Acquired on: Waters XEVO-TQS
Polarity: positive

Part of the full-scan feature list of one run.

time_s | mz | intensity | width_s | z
376 | 656.978 | 1.2e8 | 6 | -
376 | 657.106 | 1.2e8 | 6 | -
376 | 657.234 | 1.2e8 | 6 | -
376 | 655.826 | 1.2e8 | 6 | -
376 | 613.509 | 1.2e8 | 6 | -
376 | 657.426 | 1.2e8 | 6 | -
376 | 657.362 | 1.1e8 | 6 | -
376 | 657.170 | 1.1e8 | 6 | -
376 | 657.042 | 1.1e8 | 6 | -
376 | 657.298 | 1.1e8 | 6 | -
376 | 657.490 | 1.1e8 | 6 | -
376 | 611.780 | 1.1e8 | 6 | -
376 | 613.573 | 1.1e8 | 8 | -
378 | 535.274 | 1.3e8 | 8 | -
378 | 535.338 | 1.3e8 | 8 | -
378 | 535.402 | 1.3e8 | 8 | -
378 | 535.466 | 1.3e8 | 8 | -
378 | 535.530 | 1.3e8 | 8 | -
378 | 535.594 | 1.3e8 | 8 | -
378 | 535.659 | 1.3e8 | 8 | -
378 | 535.723 | 1.3e8 | 8 | -
378 | 535.787 | 1.3e8 | 8 | -
378 | 535.851 | 1.3e8 | 6 | -
378 | 535.082 | 1.3e8 | 8 | -
378 | 535.146 | 1.3e8 | 8 | -
378 | 535.210 | 1.3e8 | 8 | -
378 | 557.234 | 1.3e8 | 6 | -
378 | 557.362 | 1.3e8 | 6 | -
378 | 557.426 | 1.3e8 | 6 | -
378 | 557.490 | 1.3e8 | 6 | -
378 | 557.554 | 1.3e8 | 6 | -
378 | 557.746 | 1.3e8 | 6 | -
378 | 513.699 | 1.3e8 | 8 | -
378 | 513.763 | 1.3e8 | 8 | -
378 | 513.827 | 1.3e8 | 8 | -
378 | 513.891 | 1.3e8 | 8 | -
378 | 513.955 | 1.3e8 | 8 | -
378 | 513.635 | 1.3e8 | 8 | -
378 | 512.930 | 1.3e8 | 8 | -
378 | 512.995 | 1.3e8 | 8 | -
